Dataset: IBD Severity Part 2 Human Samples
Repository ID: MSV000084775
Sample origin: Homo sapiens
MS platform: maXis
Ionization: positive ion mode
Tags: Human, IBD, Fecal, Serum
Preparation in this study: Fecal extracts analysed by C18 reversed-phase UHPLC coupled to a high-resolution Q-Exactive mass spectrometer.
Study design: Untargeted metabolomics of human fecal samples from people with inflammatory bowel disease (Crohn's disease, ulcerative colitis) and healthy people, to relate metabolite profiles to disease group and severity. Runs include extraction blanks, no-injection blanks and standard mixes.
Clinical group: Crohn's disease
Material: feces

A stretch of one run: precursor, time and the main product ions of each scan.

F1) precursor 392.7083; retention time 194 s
(120.0808, 100) (209.1040, 98) (322.1857, 65) (166.0855, 39) (200.1376, 34) (84.0439, 25) (231.1105, 21) (86.0966, 21) (376.1973, 20) (110.0705, 19) (181.1055, 18) (166.0616, 17) (102.0530, 17) (141.1031, 17) (277.1182, 16) (192.0776, 15) (121.0830, 15) (329.0667, 13) (323.1870, 13) (183.1131, 12) (70.0651, 12) (196.1266, 11) (130.0482, 11) (201.0844, 11) (311.0641, 10) (129.1014, 10) (377.1972, 10) (235.1008, 8)

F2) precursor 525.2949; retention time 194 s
(525.2878, 100) (187.1076, 16) (209.1033, 11) (322.1866, 5) (120.0803, 4) (70.0645, 4) (192.0764, 3) (181.1074, 3) (298.1371, 2) (166.0621, 2) (110.0706, 2) (323.1865, 1) (223.1573, 1) (279.1397, 1) (136.0770, 1) (229.1520, 1) (141.1030, 1) (376.1875, 1) (159.0870, 1) (261.1302, 1) (282.1888, 1) (129.1021, 1) (288.1613, 1) (169.0962, 1) (188.1133, 1) (411.2140, 1) (490.2797, 1) (304.1822, 1)

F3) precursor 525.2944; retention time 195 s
(525.2886, 100) (187.1070, 37) (209.1030, 32) (322.1881, 14) (70.0637, 10) (120.0812, 9) (298.1419, 7) (136.0753, 5) (169.0973, 5) (181.1086, 4) (141.1011, 4) (188.1086, 3) (333.1434, 3) (192.0739, 3) (259.1156, 3) (86.0946, 3) (110.0694, 3) (445.2091, 3) (185.1329, 3) (203.0973, 3) (348.2125, 3) (183.1480, 2) (166.0582, 2) (84.0833, 2) (211.1486, 2) (231.1069, 2) (247.1117, 2) (167.1145, 2)

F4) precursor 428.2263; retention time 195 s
(280.1411, 100) (120.0805, 79) (166.0851, 35) (393.2256, 27) (281.1421, 20) (365.2303, 14) (231.1110, 14) (262.1292, 13) (102.0530, 13) (277.1165, 13) (209.1042, 13) (70.0643, 11) (121.0840, 11) (235.1442, 11) (110.0693, 10) (129.1023, 9) (95.0480, 8) (149.0581, 8) (136.0772, 8) (84.0457, 8) (158.9920, 7) (173.0903, 7) (423.2310, 7) (267.1621, 7) (239.1302, 7) (156.0784, 6) (366.2331, 6) (223.1559, 6)

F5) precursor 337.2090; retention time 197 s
(129.1017, 100) (159.0910, 72) (86.0956, 70) (157.1333, 48) (246.1803, 40) (186.1222, 38) (170.0584, 22) (120.0786, 22) (84.0804, 19) (303.2006, 16) (132.0810, 15) (113.1075, 11) (130.0649, 11) (227.0825, 9) (169.0964, 9) (244.1058, 8) (158.0601, 8) (241.1585, 8) (272.1689, 7) (229.1543, 7) (141.1010, 7) (160.0941, 7) (177.1011, 6) (185.1362, 6) (128.0685, 6) (327.1806, 6) (171.0627, 6) (204.1370, 6)

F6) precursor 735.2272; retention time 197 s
(587.1807, 100) (543.1918, 36) (569.1705, 31) (588.1842, 24) (158.9956, 16) (689.2100, 11) (570.1689, 11) (707.2217, 10) (544.1987, 9) (645.2312, 9) (525.1777, 7) (589.1851, 7) (501.1772, 6) (526.1774, 6) (177.0085, 6) (286.1765, 5) (244.1324, 5) (501.2121, 5) (527.1644, 5) (449.2025, 4)

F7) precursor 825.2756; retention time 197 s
(587.1810, 100) (588.1871, 29) (689.2150, 24) (543.1885, 22) (569.1699, 21) (707.2122, 19) (570.1726, 14) (690.2150, 14) (708.2309, 12) (645.2200, 8) (158.9941, 6) (525.1805, 6) (780.1787, 6) (545.1764, 5) (589.1856, 5) (519.1741, 5) (629.1957, 4) (675.2634, 4) (646.2383, 4)

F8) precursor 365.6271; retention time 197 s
(158.9957, 100) (98.9745, 92) (177.0056, 47) (207.1115, 31) (161.0586, 24) (116.9862, 18) (95.0494, 16) (251.0941, 12) (147.0804, 11) (133.0650, 11) (208.9997, 10) (120.0814, 10) (187.1097, 10) (169.0994, 10) (197.0955, 9) (235.1102, 9) (119.0858, 9) (105.0683, 8) (171.0781, 8) (190.9858, 8) (324.1871, 7) (110.9733, 7) (185.0962, 7) (172.9728, 6) (353.2094, 6) (162.0658, 6) (201.1279, 6) (213.1278, 6)

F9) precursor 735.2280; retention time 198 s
(587.1775, 100) (543.1860, 40) (569.1619, 24) (588.1780, 14) (501.1748, 11) (544.2051, 11) (689.2153, 10) (545.1723, 10) (159.0029, 9) (181.0248, 9) (707.2205, 9) (244.1287, 8) (263.1358, 7) (185.1638, 7) (431.1878, 7) (98.9743, 6) (412.2233, 6) (645.2087, 6) (216.1373, 6) (380.9377, 6) (494.1472, 6) (526.1812, 6) (305.0876, 6) (244.0956, 5)

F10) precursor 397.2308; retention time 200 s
(173.1282, 100) (129.1018, 41) (244.1292, 34) (86.0963, 31) (120.0801, 18) (391.1937, 15) (373.1891, 11) (226.1186, 11) (165.0538, 11) (201.1246, 10) (84.0796, 7) (233.1634, 7) (304.1632, 6) (209.0909, 6) (231.1505, 6) (305.1692, 5) (262.1618, 5) (197.0264, 5) (316.1531, 5) (374.1821, 5) (128.1045, 4) (261.1578, 4) (195.0099, 4)

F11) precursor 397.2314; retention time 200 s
(173.1271, 100) (86.0965, 50) (129.1013, 45) (244.1287, 25) (226.1159, 25) (120.0798, 24) (373.1852, 15) (391.1953, 14) (233.1640, 14) (209.0907, 11) (128.1050, 11) (84.0803, 10) (174.1303, 10) (165.0535, 9) (201.1223, 9) (304.1650, 8) (90.0552, 7) (363.2057, 7) (356.1656, 6) (275.1385, 6) (87.0534, 5) (203.1385, 5) (184.1068, 5) (261.1591, 5) (231.1495, 5) (392.2071, 4) (217.0956, 4)

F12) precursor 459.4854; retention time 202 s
(136.0746, 100) (120.0797, 97) (110.0703, 95) (237.1230, 86) (235.1191, 46) (283.1429, 43) (401.1577, 34) (147.1128, 34) (74.0596, 29) (257.1377, 26) (130.0853, 24) (84.0793, 22) (86.0961, 22) (129.1006, 22) (246.1768, 20) (70.0645, 19) (166.0614, 17) (84.0439, 17) (285.1379, 15) (192.1042, 15) (121.0819, 15) (207.1273, 15) (245.1277, 15) (442.8919, 14) (215.1423, 14) (174.0906, 13) (219.1166, 13) (72.0800, 13)

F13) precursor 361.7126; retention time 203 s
(173.1282, 100) (129.1014, 84) (86.0957, 45) (120.0805, 37) (226.1170, 30) (244.1288, 29) (84.0801, 18) (209.0913, 17) (128.1067, 12) (304.1663, 12) (279.1696, 8) (132.1015, 8) (227.1040, 7) (87.0550, 6) (184.1058, 6) (174.1315, 6) (201.1229, 5) (210.0962, 5) (231.1509, 5) (121.0849, 5)

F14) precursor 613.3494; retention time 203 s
(613.3411, 100) (237.1234, 10) (120.0793, 5) (86.0963, 3) (235.1165, 3) (110.0707, 3) (166.0608, 2) (136.0721, 2) (206.1023, 2) (229.1564, 2) (131.0470, 2) (192.1008, 2) (263.1288, 2) (285.1475, 1) (129.0999, 1) (155.0792, 1) (244.1245, 1) (345.1484, 1) (465.0857, 1) (238.1237, 1) (395.6660, 1) (145.0479, 1) (308.1702, 1) (207.1239, 1) (226.1148, 1) (432.7083, 1) (147.1175, 1) (224.0988, 1)

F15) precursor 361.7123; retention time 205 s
(129.1017, 100) (173.1280, 96) (86.0958, 47) (120.0805, 40) (226.1188, 36) (84.0803, 32) (244.1287, 32) (209.0927, 21) (128.1065, 12) (174.1297, 10) (304.1664, 9) (184.1074, 9) (87.0550, 9) (130.1054, 8) (279.1713, 7) (201.1241, 5) (231.1488, 5) (121.0837, 4) (227.1060, 4) (258.1611, 4) (126.0924, 4) (132.1021, 4)

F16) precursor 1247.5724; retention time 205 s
(1247.5585, 100) (987.4307, 7) (986.4507, 7) (1147.8309, 4) (1070.7750, 4)

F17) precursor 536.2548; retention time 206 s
(237.1245, 100) (136.0761, 24) (238.1242, 20) (147.0752, 19) (265.1235, 19) (84.0445, 17) (235.1155, 16) (281.1835, 16) (110.0684, 15) (398.1833, 15) (130.0504, 13) (382.1862, 11) (217.1315, 11) (225.0998, 11) (74.0604, 10) (120.0782, 9) (169.0990, 9) (193.0975, 9) (195.0835, 9) (369.1679, 9) (499.2192, 8) (344.1577, 8) (283.1455, 8) (192.1049, 7) (257.1397, 7) (219.1112, 7) (400.1583, 7) (201.0861, 7)

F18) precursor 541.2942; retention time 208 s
(229.1540, 100) (286.1752, 62) (201.0871, 22) (86.0956, 20) (169.0954, 19) (217.1171, 18) (389.6974, 17) (223.1531, 17) (187.1071, 16) (120.0803, 16) (342.2406, 15) (287.1767, 15) (230.1576, 12) (251.1510, 12) (398.6980, 11) (215.1374, 10) (411.2203, 10) (445.2130, 9) (243.1334, 9) (270.1440, 9) (499.1864, 9) (281.1902, 8) (426.2107, 8) (141.1046, 8) (142.9379, 7) (390.2051, 7) (173.0892, 7) (211.1401, 7)

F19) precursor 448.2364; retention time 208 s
(120.0797, 100) (129.1011, 68) (229.1562, 30) (276.1701, 24) (235.1094, 23) (86.0962, 12) (446.1724, 10) (245.0768, 9) (288.1368, 9) (215.1411, 8) (263.0890, 8) (270.1313, 7) (246.0771, 7) (298.1161, 7) (244.1350, 6) (430.1869, 6) (130.0852, 6) (309.1067, 6) (217.0997, 6) (84.0818, 6) (365.0917, 6) (392.1478, 6) (219.1473, 6) (382.6968, 6) (430.2792, 6) (367.1145, 5) (381.1425, 5) (319.1900, 5)

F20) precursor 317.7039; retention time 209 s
(129.1019, 100) (86.0957, 83) (84.0798, 74) (120.0801, 54) (314.1503, 30) (175.0852, 25) (132.1017, 23) (200.0715, 21) (286.1563, 20) (91.0539, 16) (103.0541, 16) (197.1632, 15) (130.0657, 14) (87.0550, 14) (180.1005, 11) (130.1049, 10) (121.0831, 10) (181.0968, 9) (224.1757, 9) (139.0865, 8) (310.1542, 8) (240.1700, 7) (172.0745, 7) (158.0597, 6) (166.0869, 6) (270.1815, 6) (112.0749, 6) (184.0764, 6)

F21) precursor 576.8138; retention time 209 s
(286.1758, 100) (169.0955, 24) (322.1885, 23) (287.1809, 15) (209.1019, 14) (70.0632, 12) (141.1006, 10) (387.2231, 9) (434.2172, 9) (425.7167, 7) (118.0862, 7) (474.2419, 6) (425.2167, 6) (215.1383, 6) (323.1898, 5) (490.2818, 5) (120.0801, 5) (546.2656, 5) (518.2602, 5) (210.1078, 5) (529.2529, 5) (376.1967, 4) (434.7166, 4) (189.1190, 4)

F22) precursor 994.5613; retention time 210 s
(768.3773, 100) (769.3818, 34) (770.3828, 9) (671.3314, 5)

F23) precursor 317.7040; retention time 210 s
(129.1019, 100) (84.0799, 61) (86.0954, 36) (120.0803, 33) (200.0693, 33) (132.1020, 25) (91.0537, 18) (314.1505, 17) (129.0711, 16) (310.1556, 13) (217.0952, 11) (286.1541, 11) (224.1768, 10) (103.0541, 10) (172.0705, 10) (194.1068, 10) (87.0544, 9) (235.1264, 9) (184.0718, 9) (285.1205, 8) (175.0852, 8) (245.1851, 8) (209.0943, 7) (152.0711, 7) (130.0685, 7) (130.1059, 7) (197.1673, 7) (131.0445, 7)

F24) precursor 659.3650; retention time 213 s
(229.1550, 100) (493.2884, 30) (333.1400, 26) (246.1062, 22) (493.7916, 20) (228.0983, 19) (376.2233, 15) (230.1593, 12) (175.0695, 10) (334.1464, 9) (315.1287, 9) (157.0596, 7) (536.8046, 7) (247.1108, 6) (610.3509, 5) (650.8569, 5) (288.1216, 5) (545.2811, 4) (593.8154, 4) (537.3112, 4)

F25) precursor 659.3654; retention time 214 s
(229.1542, 100) (333.1407, 47) (493.2884, 34) (493.7931, 26) (228.0981, 24) (230.1581, 22) (246.1086, 20) (315.1285, 19) (376.2225, 13) (175.0708, 12) (334.1431, 10) (159.0767, 10) (536.8033, 9) (305.1450, 9) (288.1188, 8) (650.8538, 8) (537.3047, 7) (494.2941, 6) (70.0649, 6) (545.2838, 5) (650.3481, 5) (377.2300, 5) (286.1412, 5) (531.2863, 5) (594.3126, 5) (618.2766, 4) (472.2940, 4) (429.2686, 4)

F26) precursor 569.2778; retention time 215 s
(237.1230, 100) (265.1194, 29) (120.0808, 14) (229.1551, 14) (118.0840, 13) (235.1180, 12) (110.0698, 9) (238.1251, 9) (72.0793, 8) (101.0688, 8) (339.1657, 8) (382.1841, 8) (493.7887, 7) (136.0751, 7) (84.0438, 7) (525.2451, 6) (493.2855, 6) (229.1171, 6) (183.1119, 5) (441.2027, 5) (283.1462, 5) (207.1230, 5) (563.2519, 5) (549.2598, 4) (266.1259, 4) (533.7545, 4)

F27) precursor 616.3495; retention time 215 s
(229.1546, 100) (493.2888, 56) (246.1090, 31) (493.7906, 29) (536.8040, 22) (230.1569, 22) (616.3451, 20) (305.0935, 17) (494.2931, 17) (159.0761, 13) (304.0930, 11) (537.3126, 11) (527.8031, 10) (376.2281, 9) (245.1281, 9) (472.2956, 8) (131.0799, 8) (185.0930, 7) (607.8328, 7) (559.3230, 6) (231.1583, 6) (199.1059, 6) (537.8126, 6) (528.2973, 5) (607.3340, 5) (513.2249, 5) (120.0789, 5) (527.1610, 5)

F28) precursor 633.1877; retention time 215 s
(331.1005, 100) (483.1119, 46) (325.0682, 29) (303.0912, 26) (86.0963, 25) (332.1026, 21) (199.1035, 20) (70.0639, 18) (217.1234, 17) (262.0518, 17) (72.0805, 17) (120.0832, 16) (246.1098, 15) (215.1420, 14) (147.0615, 14) (411.2513, 14) (205.0945, 13) (201.1304, 13) (207.0779, 13) (181.1001, 13) (307.0992, 13) (401.2086, 13) (200.1104, 12) (267.1543, 12) (328.1227, 12) (159.0920, 12) (171.1066, 12) (243.0980, 12)

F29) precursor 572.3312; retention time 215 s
(237.1232, 100) (339.1659, 50) (265.1173, 34) (229.1515, 19) (235.1163, 17) (110.0712, 16) (452.2487, 15) (238.1240, 15) (118.0857, 15) (493.2917, 14) (84.0427, 13) (120.0795, 13) (101.0694, 11) (340.1688, 11) (266.1233, 10) (283.1403, 9) (493.7932, 8) (231.1670, 8) (229.1196, 7) (211.1043, 7) (136.0772, 7) (192.1016, 7) (484.7797, 6) (166.0627, 6) (497.2123, 6) (207.1098, 6) (230.1623, 6) (74.0588, 6)

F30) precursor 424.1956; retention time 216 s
(180.1013, 100) (124.0748, 21) (181.1028, 12) (138.0916, 4) (303.1699, 4)

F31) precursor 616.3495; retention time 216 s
(229.1544, 100) (493.2828, 45) (536.8070, 18) (246.1088, 15) (131.0813, 15) (303.0830, 13) (537.3054, 13) (606.8465, 13) (199.1121, 11) (198.1305, 10) (559.3197, 10) (230.1521, 9) (608.2880, 9) (326.1637, 9) (217.1182, 8) (537.6284, 8) (132.0999, 8) (159.0757, 8) (230.1160, 8) (613.3104, 8) (245.0719, 8) (433.1169, 8) (209.0738, 8) (511.2871, 8) (614.2271, 8) (574.7719, 7) (537.7936, 7)

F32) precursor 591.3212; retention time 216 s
(492.2393, 100) (379.1614, 62) (180.1015, 41) (120.0814, 37) (493.2482, 36) (446.2320, 32) (380.1612, 28) (343.1659, 22) (203.0994, 21) (110.0691, 20) (155.0819, 19) (574.2950, 17) (86.0960, 17) (299.1373, 16) (476.2435, 16) (477.0978, 16) (292.0826, 16) (303.1770, 15) (588.4207, 15) (243.1393, 14)

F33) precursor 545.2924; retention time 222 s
(545.2875, 100) (229.1555, 19) (542.2750, 11) (543.2712, 9) (542.7821, 8) (179.0685, 7) (180.0986, 7) (230.1598, 6) (171.1135, 6) (287.1587, 5) (360.8764, 5) (199.1792, 5) (141.0982, 5) (89.0598, 5) (528.2399, 4) (542.3472, 4) (214.1583, 4) (398.1659, 4) (120.0816, 4) (175.0846, 4) (430.0573, 4)

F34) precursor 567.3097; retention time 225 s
(237.1205, 100) (564.2941, 46) (238.1279, 37) (564.7959, 25) (503.1733, 25) (86.0947, 24) (551.2401, 23) (265.1255, 20) (179.0716, 15) (310.1601, 15) (177.0578, 14) (177.1145, 14) (201.1206, 14) (409.1689, 14) (518.1710, 13) (485.1602, 13) (565.7974, 13) (266.1222, 13) (219.1059, 13) (398.3470, 13) (411.2249, 13) (419.2257, 13) (528.1640, 13) (137.0577, 12) (215.1346, 12) (295.0493, 12) (247.1336, 12) (547.2940, 12)

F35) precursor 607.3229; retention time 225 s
(343.1662, 100) (344.1670, 14) (120.0796, 12) (464.2155, 9) (110.0686, 8) (84.0805, 7) (129.1016, 7) (466.2191, 7) (345.1447, 7) (465.2252, 6) (605.3032, 5) (313.1270, 5) (589.2969, 5) (159.0758, 5) (69.0322, 4) (243.1355, 4) (259.1135, 4) (301.0771, 4) (482.2288, 4) (291.1729, 4)

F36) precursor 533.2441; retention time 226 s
(161.0588, 100) (349.1793, 34) (175.0740, 32) (369.2045, 30) (105.0695, 30) (187.0735, 25) (279.1360, 23) (339.1911, 23) (367.1935, 21) (227.1064, 21) (243.1007, 20) (225.1262, 20) (199.1121, 20) (185.0955, 20) (95.0104, 19) (169.0974, 19) (171.1172, 18) (295.1338, 18) (119.0842, 18) (283.1310, 18) (391.1854, 17) (393.2086, 17) (291.1390, 16) (255.1392, 16) (385.2002, 16) (137.0578, 16) (321.1853, 16) (273.1247, 16)

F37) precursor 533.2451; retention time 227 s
(161.0585, 100) (215.1054, 26) (339.1938, 20) (95.0109, 19) (413.1978, 19) (321.1888, 18) (213.0893, 17) (199.1100, 17) (349.1830, 16) (203.1065, 16) (187.0754, 16) (197.0941, 16) (205.0483, 16) (369.2027, 15) (185.0955, 15) (175.0742, 15) (279.1411, 15) (145.0617, 14) (243.1024, 14) (251.1391, 14) (367.1906, 14) (183.1154, 13) (169.1033, 13) (95.0473, 12) (107.0844, 12) (385.2009, 12) (427.2117, 12) (455.2093, 12)

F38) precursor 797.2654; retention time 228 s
(545.2075, 100) (503.1946, 62) (649.2165, 34) (546.2129, 28) (527.1925, 26) (467.1778, 26) (485.1831, 24) (504.1993, 24) (751.2458, 19) (650.2211, 12) (769.2598, 11) (187.1468, 10) (752.2500, 10) (177.0034, 10) (486.1908, 10) (563.2292, 10) (589.1908, 9) (631.2073, 9) (468.1741, 9) (528.1890, 9) (547.2026, 8) (771.2780, 8) (158.9955, 7) (632.1996, 7) (509.1940, 6) (101.0726, 6) (263.1352, 6) (187.1081, 6)

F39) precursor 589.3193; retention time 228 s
(586.3016, 100) (586.8015, 76) (466.2135, 67) (587.2709, 66) (587.3430, 57) (411.0959, 55) (559.2933, 53) (301.1522, 53) (177.1099, 49) (133.0843, 45) (166.0873, 42) (558.0349, 41) (587.3802, 40) (89.0585, 39) (261.1294, 39) (87.0410, 37) (304.1719, 37) (119.0928, 36) (201.1095, 35) (304.1292, 35) (239.1466, 34) (351.0874, 34) (333.1978, 33) (474.5244, 32)

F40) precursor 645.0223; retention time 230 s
(645.0175, 100) (229.1551, 75) (611.8322, 75) (180.1010, 73) (219.1143, 73) (237.1233, 57) (191.1182, 54) (611.3261, 51) (187.1443, 46) (301.1579, 41) (620.3085, 41) (622.0272, 40) (120.0796, 37) (622.3080, 37) (320.1289, 36) (399.2527, 35) (480.2753, 35) (620.8386, 35) (546.2029, 34) (533.6838, 33) (509.2318, 33) (537.2091, 33) (544.7263, 33)

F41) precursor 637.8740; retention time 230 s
(227.1742, 100) (199.1786, 52) (326.2414, 40) (86.0952, 18) (425.3095, 18) (344.1824, 13) (634.3513, 12) (200.1848, 12) (525.2811, 11) (199.1448, 11) (425.7138, 11) (263.1397, 10) (489.3060, 10) (229.1519, 10) (327.2532, 9) (588.3817, 9) (397.3222, 9) (136.0734, 9) (116.0698, 8) (312.2260, 8) (634.8333, 8) (279.1343, 8) (228.1746, 7) (589.3779, 7) (475.2878, 6) (490.3071, 6) (72.0800, 6) (476.1928, 6)

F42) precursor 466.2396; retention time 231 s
(344.1727, 100) (345.1764, 21) (285.1592, 20) (343.1638, 16) (156.0777, 6) (110.0684, 6) (271.1451, 4) (286.1603, 4)

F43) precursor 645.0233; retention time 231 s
(332.1962, 100) (611.3282, 61) (643.2477, 48) (403.2713, 46) (299.1399, 45) (120.0799, 41) (481.2668, 38) (191.1211, 37) (216.1429, 37) (619.3075, 37) (303.1665, 37) (349.1821, 33) (642.3498, 33) (301.1501, 32) (180.1022, 31) (187.1300, 31) (219.1212, 30) (431.2626, 30) (532.0393, 28) (136.0812, 28) (229.1498, 28) (536.2529, 28) (419.2665, 27) (533.2053, 27) (326.1937, 27)

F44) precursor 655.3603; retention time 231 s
(655.3516, 100) (652.3414, 20) (652.8335, 17) (133.0845, 14) (339.1349, 12) (652.9060, 8) (187.1472, 7) (470.7422, 7) (622.0285, 7) (245.1352, 6) (272.1713, 6) (636.3010, 6) (652.2551, 6) (171.1122, 6) (464.2093, 6) (89.0585, 6) (407.1182, 6) (653.2679, 5)

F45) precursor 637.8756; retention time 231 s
(227.1746, 100) (326.2431, 60) (199.1806, 52) (425.3147, 39) (86.0961, 18) (362.2055, 15) (425.7128, 14) (588.3771, 14) (634.3436, 12) (228.1791, 12) (327.2473, 11) (637.8661, 11) (524.7811, 11) (344.1841, 9) (199.1439, 9) (475.2951, 9) (634.8406, 9) (171.1475, 8) (489.3051, 8) (344.6819, 8) (376.2230, 6) (397.3195, 6) (426.3113, 6) (213.1604, 5) (120.0802, 5) (560.3782, 5) (72.0815, 5) (185.1639, 4)

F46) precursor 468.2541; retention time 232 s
(344.1725, 100) (345.1764, 22) (285.1595, 20) (343.1670, 16) (286.1614, 6)

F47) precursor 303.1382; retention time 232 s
(180.1008, 100) (124.0754, 35) (120.0801, 31) (138.0930, 23) (121.0867, 19) (162.0940, 10) (257.1288, 9) (181.1048, 7) (122.0582, 6) (189.1005, 6) (229.1342, 6) (91.0537, 6) (81.0668, 6) (134.0984, 5) (213.0934, 5) (95.0856, 5) (187.0831, 5) (135.1008, 4) (157.9764, 4) (214.1232, 4) (58.9598, 4) (136.1106, 4)

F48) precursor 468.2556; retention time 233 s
(344.1723, 100) (285.1594, 30) (345.1746, 23) (343.1642, 21) (286.1612, 6) (271.1440, 4)

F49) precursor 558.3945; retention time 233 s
(227.1738, 100) (199.1792, 73) (233.1497, 32) (86.0965, 31) (201.1233, 22) (229.1553, 21) (215.1414, 13) (228.1758, 13) (314.2050, 12) (187.1427, 11) (181.1017, 11) (180.1001, 10) (326.2402, 10) (281.2253, 9) (173.1329, 9) (409.1235, 8) (200.1876, 8) (427.2886, 8) (332.2227, 8) (120.0799, 8) (81.0685, 7) (183.1125, 7) (191.1098, 7) (162.1295, 6) (166.0828, 6) (369.0726, 6) (273.1077, 6) (256.1477, 6)

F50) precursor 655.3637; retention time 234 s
(653.2996, 100) (213.1592, 89) (312.2260, 50) (341.1413, 26) (133.0857, 25) (185.1651, 22) (418.2194, 22) (652.2938, 22) (343.1694, 21) (499.2512, 21) (475.2928, 19) (417.7073, 18) (263.1371, 17) (652.3290, 17) (229.1581, 14) (433.2073, 14) (333.0602, 14) (313.2304, 13) (177.1078, 13) (447.2885, 12) (86.0961, 12) (344.1752, 12) (477.1963, 11) (89.0600, 11) (466.2372, 11) (342.1447, 10) (563.2814, 9) (609.0204, 9)

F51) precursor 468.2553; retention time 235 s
(344.1705, 100) (345.1743, 28) (285.1604, 24) (156.0756, 19) (110.0698, 15) (343.1750, 10) (209.0928, 9) (120.0800, 9) (366.0375, 8) (86.0964, 7) (180.1007, 7) (84.0442, 7) (192.0954, 6) (245.1564, 6) (270.1092, 6) (346.1768, 5) (310.1373, 5) (432.2274, 5) (137.1073, 5) (330.1375, 5) (124.0723, 5) (212.1303, 5) (271.1492, 4) (132.0838, 4) (272.1533, 4) (211.1205, 4)
